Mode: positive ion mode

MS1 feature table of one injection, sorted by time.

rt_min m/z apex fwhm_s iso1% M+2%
2.80 555.365 5.6e3 2 39 -
2.81 257.975 5.7e3 6 - -
2.81 272.933 8.3e3 40 - -
2.82 273.095 5.3e3 3 - -
2.82 243.133 4.6e3 2 - -
2.82 578.310 4.5e3 2 103 -
2.82 126.990 5.2e3 49 - -
2.83 118.122 6.7e3 29 - -
2.84 476.305 2.8e4 2 20 -
2.84 481.261 1.9e4 2 22 -
2.84 459.278 4.9e3 2 - -
2.84 218.974 4.4e3 2 - -
2.86 394.194 3.8e3 2 - -
2.87 565.603 2.1e4 2 85 -
2.87 594.616 9.0e3 2 89 -
2.87 469.501 1.5e4 2 50 -
2.87 469.750 1.5e4 2 - -
2.87 139.018 1.0e4 129 - -
2.87 393.201 8.7e3 2 33 -
2.87 625.664 6.2e3 2 104 -
2.87 523.930 4.1e3 2 89 -
2.88 520.804 8.1e3 2 63 -
2.88 393.452 6.3e3 2 27 -
2.89 577.554 4.0e3 2 41 -
2.90 475.323 4.1e3 2 34 -
2.91 520.333 2.1e4 2 18 -
2.91 118.122 6.6e3 2 - -
2.91 525.287 1.3e4 2 - -
2.92 302.206 4.1e3 2 - -
2.92 218.974 4.3e3 6 - -
2.93 471.009 6.4e3 3 65 -
2.93 471.261 6.2e3 3 - -
2.93 572.811 5.1e3 2 66 -
2.93 304.211 7.1e3 2 20 -
2.93 483.761 5.4e3 2 50 -
2.93 257.979 5.2e3 7 - -
2.94 419.719 7.8e3 2 56 -
2.94 231.907 6.0e3 7 - -
2.94 236.073 3.8e3 5 - -
2.97 255.945 1.7e4 41 - -
2.97 118.122 7.3e3 4 - -
2.97 382.141 4.6e3 2 - -
2.97 564.359 1.6e4 2 22 -
2.97 272.936 8.5e3 7 - -
2.97 569.315 7.9e3 2 - -
2.98 276.126 1.1e4 2 - -
2.98 574.807 4.9e3 2 68 -
2.98 239.966 8.1e3 58 - -
2.98 360.211 4.4e3 3 - -
2.99 374.227 9.2e3 2 - -
2.99 459.481 8.1e3 2 - -
2.99 129.978 4.4e3 218 - -
2.99 611.969 4.3e3 2 - -
3.00 459.230 8.3e3 2 61 -
3.00 218.974 4.7e3 16 - -
3.00 183.184 1.3e4 2 - -
3.00 553.294 6.3e3 2 - -
3.01 539.958 4.5e3 2 91 -
3.02 316.055 2.2e4 1 - -
3.02 318.879 1.4e4 3 - -
3.02 273.955 9.4e3 33 - -
3.02 231.907 8.2e3 4 - -
3.02 120.080 8.2e3 2 - -
3.02 100.112 7.7e3 2 - -
3.02 280.095 7.6e3 2 - -
3.02 508.028 3.9e3 3 - -
3.03 783.850 7.9e3 2 81 -
3.03 608.383 1.0e4 2 27 -
3.03 652.026 5.7e3 3 - -
3.03 613.340 5.1e3 2 - -
3.03 179.063 4.0e3 3 - -
3.05 696.068 5.0e3 2 - -
3.06 695.822 4.7e3 2 59 -
3.06 498.804 4.4e3 2 53 -
3.06 344.254 4.9e3 3 - -
3.07 258.719 2.8e4 2 - -
3.07 472.278 4.0e3 5 - -
3.08 491.731 3.9e3 2 69 -
3.09 556.989 9.6e3 2 94 -
3.09 272.936 8.6e3 2 - -
3.09 231.907 6.0e3 2 - -
3.09 652.412 5.8e3 2 - -
3.09 177.951 5.1e3 5 - -
3.09 326.067 4.6e3 2 - -
3.09 218.977 4.2e3 4 - -
3.11 257.979 5.4e3 6 - -
3.11 470.128 4.5e3 2 51 -
3.11 726.338 1.1e4 2 85 -
3.11 497.212 4.5e3 3 - -
3.12 243.206 1.6e4 2 13 -
3.12 470.760 1.2e4 2 56 -
3.12 506.519 4.4e3 2 - -
3.12 506.265 3.9e3 3 67 -
3.13 655.887 6.9e3 2 69 -
3.13 422.551 5.2e3 2 - -
3.13 168.024 4.2e3 204 - -
3.14 713.420 9.8e3 2 35 -
3.15 273.166 1.5e4 3 12 -
3.15 357.214 4.9e3 2 43 -
3.15 217.107 8.9e3 3 - -
3.15 559.344 7.3e3 2 28 -
3.15 173.081 4.3e3 3 - -
3.16 260.185 2.1e4 2 12 -
3.16 257.975 5.2e3 8 - -
3.16 439.701 4.8e3 2 46 -
3.16 840.440 4.3e3 2 43 -
3.16 904.881 4.3e3 2 89 -
3.16 616.240 3.9e3 2 94 -
3.16 358.711 8.3e3 1 39 -
3.17 177.954 5.8e3 39 - -
3.17 182.435 5.5e3 2 - -
3.17 204.105 1.9e4 2 12 -
3.19 521.805 4.5e3 2 56 -
3.20 229.139 1.4e4 3 - -
3.20 304.211 4.8e3 2 - -
3.20 184.002 1.5e4 243 - -
3.21 188.069 6.9e3 3 - -
3.22 854.807 6.4e3 2 - -
3.22 271.114 5.8e3 2 - -
3.22 855.007 5.4e3 3 - -
3.22 206.081 5.0e3 2 - -
3.23 257.979 5.4e3 6 - -
3.24 843.403 4.0e3 2 - -
3.24 282.903 3.8e3 11 - -
3.25 272.933 8.6e3 3 - -
3.25 304.212 7.3e3 2 - -
3.25 232.169 6.6e3 2 - -
3.25 174.127 5.5e3 3 - -
3.26 622.348 7.3e3 2 66 -
3.26 259.203 2.5e4 3 13 -
3.26 231.907 6.3e3 13 - -
3.27 259.199 2.4e4 2 13 -
3.27 272.936 9.0e3 6 - -
3.27 676.594 4.1e3 2 54 -
3.28 553.782 2.0e4 3 7 -
3.28 553.530 1.9e4 3 78 -
3.28 737.705 9.4e3 3 106 -
3.28 149.046 4.7e3 2 - -
3.29 256.168 5.7e3 2 - -
3.29 257.975 5.5e3 6 - -
3.29 199.187 5.0e3 180 - -
3.30 255.945 1.5e4 15 - -
3.30 203.063 1.3e4 4 15 -
3.30 237.002 4.9e3 3 - -
3.30 299.110 1.8e4 2 12 -
3.31 976.110 5.8e3 2 152 -
3.31 732.336 4.6e3 3 69 -
3.31 742.324 4.1e3 2 - -
3.32 732.585 8.4e3 2 68 -
3.32 732.839 7.6e3 2 - -
3.32 744.863 5.3e3 3 - -
3.32 285.131 4.7e3 2 - -
3.32 742.072 4.5e3 2 68 -
3.32 910.056 4.3e3 4 - -
3.32 909.936 4.2e3 3 - -
3.32 651.057 1.4e4 3 - -
3.32 869.815 6.2e3 2 - -
3.32 869.610 5.6e3 2 - -
3.32 870.016 5.5e3 2 - -
3.32 725.017 5.4e3 3 44 -
3.32 870.212 4.1e3 2 - -
3.33 769.335 3.1e4 4 - -
3.33 845.964 3.0e4 3 - -
3.33 185.114 2.8e4 2 8 -
3.33 846.070 2.8e4 3 - -
3.33 705.475 1.6e4 3 - -
3.33 939.848 1.3e4 4 - -
3.33 939.735 1.2e4 3 99 -
3.33 940.184 9.3e3 5 - -
3.33 939.627 7.3e3 3 201 -
3.33 766.936 5.7e3 2 - -
3.33 247.086 5.1e3 2 - -
3.33 849.860 4.9e3 2 - -
3.33 724.844 4.8e3 2 103 -
3.33 705.309 2.7e4 3 - -
3.33 651.132 1.3e4 3 - -
3.33 766.780 7.6e3 3 - -
3.33 651.287 6.8e3 3 - -
3.33 846.465 6.4e3 4 - -
3.33 830.509 6.3e3 2 - -
3.33 705.641 5.1e3 3 - -
3.33 712.227 5.0e3 2 - -
3.33 944.177 4.0e3 3 - -
3.33 857.367 3.8e3 2 - -
3.34 846.268 1.6e4 3 - -
3.34 651.212 8.6e3 4 - -
3.34 772.693 5.1e3 4 - -
3.34 849.764 4.5e3 4 - -
3.34 830.842 4.3e3 3 - -
3.34 715.509 4.8e3 2 43 -
3.35 858.609 5.6e3 2 - -
3.35 715.344 4.1e3 3 99 -
3.35 240.150 2.2e4 2 - -
3.35 243.088 4.9e3 2 - -
3.36 536.279 5.5e3 2 54 -
3.36 832.795 4.3e3 1 - -
3.36 694.171 3.8e3 3 - -
3.37 594.548 2.1e4 3 - -
3.37 594.295 1.6e4 2 95 -
3.37 792.057 6.8e3 2 131 -
3.37 481.437 4.5e3 2 - -
3.37 481.689 4.1e3 2 - -
3.37 942.392 1.8e4 2 88 -
3.37 641.247 9.9e3 2 92 -
3.37 595.048 7.0e3 3 - -
3.37 628.598 3.9e3 2 98 -
3.37 998.814 3.9e3 4 - -
3.37 604.035 3.9e3 3 - -
3.38 231.907 5.9e3 3 - -
3.38 830.671 4.2e3 5 - -
3.38 341.132 4.0e3 2 - -
3.38 709.152 3.8e3 2 - -
3.39 726.914 1.3e4 2 46 -
3.39 998.689 4.0e3 6 - -
3.39 272.936 8.6e3 2 - -
3.39 726.664 8.1e3 2 128 -
3.40 830.353 4.5e3 4 - -
3.41 744.672 8.5e3 1 56 -
3.41 744.421 4.5e3 2 145 -
3.42 268.083 5.2e3 3 - -
3.43 203.063 1.7e4 3 13 -
3.43 218.974 4.0e3 5 - -
3.43 805.388 7.2e3 2 - -
3.43 805.587 5.4e3 2 - -
3.44 805.191 6.2e3 3 - -
3.46 257.979 5.0e3 3 - -
3.47 282.907 3.9e3 3 - -
3.48 272.933 9.1e3 4 - -
3.48 304.247 1.1e4 2 18 -
3.48 720.788 4.0e3 2 - -
3.49 273.951 4.9e3 5 - -
3.50 331.206 9.9e3 5 15 -
3.51 98.984 5.3e3 2 - -
3.52 88.953 2.6e4 2 - -
3.52 316.054 2.0e4 2 - -
3.52 198.939 1.7e4 1 - -
3.52 188.919 1.5e4 1 - -
3.52 318.877 1.4e4 1 - -
3.52 231.907 1.0e4 19 - -
3.52 151.034 9.5e3 122 - -
3.52 100.112 6.3e3 1 - -
3.52 77.038 4.4e3 2 - -
3.52 218.977 4.3e3 3 - -
3.53 272.936 9.3e3 4 - -
3.53 763.430 4.0e3 1 91 -
3.54 272.933 8.8e3 2 - -
3.54 236.999 5.2e3 8 - -
3.54 193.131 1.3e4 2 - -
3.55 712.048 1.3e4 2 107 -
3.56 678.774 7.2e3 2 - -
3.56 486.484 6.9e3 2 32 -
3.56 678.573 6.8e3 2 - -
3.56 174.186 6.7e3 2 - -
3.56 486.230 6.5e3 2 64 -
3.56 848.215 6.0e3 3 - -
3.56 678.975 5.1e3 2 - -
3.56 147.035 4.2e3 117 - -
3.56 678.373 4.0e3 2 - -
3.56 648.767 8.1e3 2 58 -
3.56 647.971 6.7e3 2 97 -
3.56 847.963 6.3e3 2 71 -
3.58 257.979 5.1e3 5 - -
3.60 695.879 2.0e4 2 74 -
3.60 476.907 1.2e4 2 78 -
3.60 714.857 9.2e3 2 71 -
3.60 706.872 8.7e3 2 74 -
3.60 613.343 6.6e3 2 28 -
3.60 970.417 4.5e3 2 96 -
3.61 894.901 5.3e3 2 - -
3.61 894.645 4.2e3 2 73 -
3.61 236.168 6.9e3 4 - -
3.62 149.059 1.4e4 3 - -
3.62 217.104 5.8e3 3 - -
3.62 430.329 5.5e3 2 - -
3.62 218.977 4.1e3 4 - -
3.62 199.131 7.0e3 1 - -
3.62 703.573 5.1e3 9 - -
3.62 295.050 4.5e3 2 - -
3.63 646.575 9.6e3 2 40 -
3.63 646.325 6.8e3 3 105 -
3.63 312.151 5.4e3 2 26 -
3.63 647.075 4.7e3 2 - -
3.64 703.578 5.3e3 8 - -
3.65 234.206 4.7e3 2 - -
3.65 218.151 6.0e3 77 - -
3.65 768.422 4.9e3 2 80 -
3.65 921.901 4.5e3 3 - -
3.65 331.205 4.3e3 2 - -
3.65 768.253 4.1e3 2 114 -
3.66 786.597 3.9e3 16 54 -
3.67 593.331 6.3e3 2 33 -
3.67 257.979 4.8e3 5 - -
3.67 273.955 5.1e3 16 - -
3.67 282.903 4.2e3 14 - -
3.67 371.265 4.0e3 24 - -
3.68 884.680 1.2e4 3 - -
3.68 884.877 1.0e4 3 - -
3.68 377.205 8.1e3 3 - -
3.68 737.732 6.7e3 2 - -
3.68 255.945 1.8e4 104 - -
3.68 737.400 1.2e4 2 - -
3.68 884.482 8.7e3 2 - -
3.68 737.236 7.7e3 3 141 -
3.68 218.974 3.8e3 3 - -
3.69 126.991 4.9e3 10 - -
3.69 218.977 3.9e3 5 - -
3.70 272.936 9.2e3 12 - -
3.70 282.907 4.4e3 5 - -
3.72 236.999 5.1e3 6 - -
3.73 317.153 5.2e3 2 43 -
3.75 337.229 3.9e4 2 22 -
3.75 742.698 3.9e3 3 73 -
3.76 326.085 1.0e4 2 18 30
3.77 768.238 6.4e3 2 - -
3.77 946.504 3.8e3 2 - -
3.78 914.091 2.4e4 2 7 -
3.78 914.293 2.0e4 3 - -
3.78 761.743 1.8e4 3 119 -
3.78 913.889 1.8e4 3 24 -
3.78 761.585 1.2e4 19 195 -
3.78 914.697 7.7e3 3 - -
3.78 921.681 4.9e3 2 - -
3.78 921.882 4.5e3 3 - -
3.78 768.568 4.1e3 3 - -
3.78 703.570 4.0e3 7 - -
3.78 914.495 1.4e4 2 - -
3.78 913.691 6.6e3 2 - -
3.78 768.069 4.4e3 2 110 -
3.79 385.147 1.5e4 2 15 -
3.80 112.978 1.6e4 237 - -
3.80 272.933 9.0e3 11 - -
3.80 686.773 7.6e3 2 - -
3.80 572.313 5.6e3 2 77 -
3.80 686.978 5.3e3 2 - -
3.80 686.371 3.9e3 2 - -
3.80 686.576 7.0e3 3 - -
3.80 231.907 6.2e3 10 - -
3.80 177.955 4.7e3 3 - -
3.82 204.173 6.9e3 2 - -
3.82 257.979 4.9e3 7 - -
3.82 154.005 4.1e3 123 - -
3.83 398.762 7.7e3 24 - -
3.83 676.797 5.9e3 2 71 -
3.83 315.179 4.6e3 2 - -
3.83 657.827 4.1e3 2 - -
3.85 758.568 2.2e4 24 42 -
3.85 126.991 4.6e3 16 - -
3.85 361.199 3.9e3 2 - -
3.86 478.328 4.6e3 27 - -
3.87 784.581 7.5e3 23 43 -
3.87 353.234 6.6e3 3 25 -
3.87 177.951 4.7e3 8 - -
3.90 257.979 4.4e3 5 - -
3.91 808.585 4.1e3 4 - -
3.91 273.951 3.9e3 3 - -
3.92 780.548 6.1e3 21 49 -
3.93 782.563 7.5e3 25 - -
3.93 236.999 4.8e3 23 - -
3.93 399.769 7.4e3 28 - -
3.93 655.556 4.6e3 2 - -
3.93 655.356 4.4e3 2 - -
3.93 412.777 3.9e3 29 - -
3.94 257.975 4.2e3 4 - -
3.94 282.903 3.8e3 5 - -
3.96 760.582 2.2e4 24 - -
3.97 785.583 5.4e3 10 - -
3.97 177.955 4.8e3 5 - -
3.98 231.910 5.6e3 2 - -
3.99 808.580 4.2e3 15 52 -
4.01 316.054 1.6e4 2 - -
4.01 188.920 1.3e4 1 - -
4.01 318.877 1.1e4 1 - -
4.01 101.950 9.2e3 148 - -
4.01 231.908 8.7e3 13 - -
4.01 273.955 8.3e3 12 - -
4.02 232.135 7.7e3 2 - -
4.03 786.597 1.2e4 24 46 -
4.05 414.335 8.8e3 2 29 -
4.05 805.193 4.9e3 2 - -
4.05 177.951 4.4e3 5 - -
4.05 257.979 4.3e3 2 - -
4.05 126.990 4.1e3 3 - -
4.08 422.207 5.5e3 2 - -
4.10 427.267 2.1e4 3 21 -
4.11 366.138 5.3e3 19 - -
4.12 657.233 7.4e3 21 - -
4.13 296.117 8.1e3 2 - -
4.13 126.990 3.9e3 3 - -
4.13 299.110 6.5e3 3 - -
4.13 833.716 4.6e3 2 - -
4.14 833.463 4.5e3 2 62 -
4.15 237.002 4.3e3 3 - -
4.17 272.936 7.0e3 5 - -
4.17 375.234 6.2e3 3 - -
4.19 213.146 5.7e3 3 - -
4.21 471.184 2.7e4 2 18 -
4.21 272.936 7.4e3 2 - -
4.21 357.138 5.1e3 3 - -
4.22 261.110 6.3e3 2 - -
4.22 226.178 5.8e3 2 - -
